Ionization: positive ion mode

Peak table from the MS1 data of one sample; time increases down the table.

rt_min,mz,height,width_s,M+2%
4.90,695.137,8.0e1,8,-
4.90,655.206,6.2e1,3,-
4.90,865.150,6.1e1,3,-
4.90,546.129,6.0e1,3,-
4.90,886.207,5.9e1,3,-
4.90,1153.213,5.8e1,3,-
4.90,351.011,5.2e1,5,-
4.90,231.058,4.8e1,5,-
4.90,713.141,4.6e1,6,-
4.90,1089.162,4.4e1,4,-
4.90,776.087,4.3e1,3,-
4.90,1003.184,4.1e1,3,-
4.90,420.145,3.8e1,5,-
4.91,331.114,1.1e2,4,-
4.91,663.111,9.9e1,7,-
4.91,809.312,5.9e1,7,-
4.91,559.088,5.4e1,3,-
4.91,413.015,5.2e1,4,-
4.91,458.103,4.9e1,4,-
4.91,1018.219,4.9e1,5,-
4.91,317.100,4.8e1,7,-
4.91,1463.332,4.6e1,3,-
4.92,240.093,1.5e2,4,-
4.92,1123.271,9.8e1,3,-
4.92,469.175,9.1e1,5,-
4.92,137.057,7.8e1,5,-
4.92,811.155,7.5e1,4,-
4.93,472.056,7.8e1,4,-
4.93,821.137,4.6e1,4,-
4.94,812.145,1.4e2,3,-
4.94,464.202,1.2e2,2,-
4.94,473.067,6.2e1,4,-
4.94,443.126,3.9e1,4,-
4.95,251.183,4.7e1,10,-
4.96,890.079,5.3e1,3,-
4.96,229.974,5.1e1,8,-
4.96,531.112,7.2e1,4,-
4.96,561.151,5.3e1,3,-
4.97,743.076,7.1e1,3,-
4.97,945.355,4.5e1,6,-
4.97,745.073,4.2e1,4,-
4.97,343.100,4.1e1,3,-
4.98,529.026,8.9e1,3,-
4.98,731.123,8.8e1,4,-
4.98,393.075,7.2e1,3,-
4.98,732.081,6.1e1,5,-
4.98,765.282,4.1e1,4,-
4.98,740.083,4.0e1,4,-
4.99,733.081,1.3e2,5,-
4.99,372.123,1.1e2,5,-
4.99,393.996,9.2e1,6,-
4.99,633.108,8.0e1,5,-
4.99,331.113,7.5e1,4,-
4.99,305.026,4.6e1,4,-
4.99,1128.067,4.4e1,5,-
4.99,748.075,4.4e1,4,-
4.99,600.052,4.1e1,4,-
5.00,397.008,8.4e1,5,-
5.00,718.061,4.1e1,6,-
5.05,176.107,5.7e1,3,-
5.05,602.284,4.4e1,5,-
5.07,538.224,5.6e1,4,-
5.07,182.188,1.0e2,5,-
5.07,186.954,7.3e1,14,-
5.09,573.265,9.2e1,7,-
5.09,130.006,5.4e1,9,-
5.09,809.284,4.8e1,4,-
5.11,317.045,6.8e1,6,-
5.12,335.057,1.3e2,5,-
5.12,559.194,1.2e2,5,-
5.12,207.133,7.2e1,5,-
5.12,612.108,6.6e1,3,-
5.12,613.115,6.1e1,3,-
5.12,191.141,5.9e1,5,-
5.14,182.080,4.7e1,3,-
5.15,127.037,4.2e1,7,-
5.15,133.100,3.8e1,4,-
5.16,154.988,4.6e1,11,-
5.18,111.979,3.9e1,3,-
5.18,237.111,5.3e1,5,-
5.20,204.085,1.1e2,5,-
5.20,400.140,9.3e1,6,-
5.20,422.090,4.1e1,5,-
5.21,408.102,1.2e2,5,-
5.21,847.249,9.0e1,4,-
5.22,439.053,4.5e1,4,-
5.23,438.060,9.9e1,5,-
5.23,238.091,9.0e1,7,-
5.23,647.123,9.8e1,5,-
5.24,440.067,3.8e1,3,-
5.25,472.155,9.1e1,6,-
5.26,807.257,7.7e1,5,-
5.30,481.181,6.5e1,11,-
5.30,487.123,6.1e1,6,-
5.30,783.301,5.9e1,6,-
5.30,317.042,4.4e1,5,-
5.31,747.313,8.2e1,6,-
5.31,799.303,5.7e1,6,-
5.31,191.140,5.6e1,6,-
5.34,839.326,9.8e1,6,-
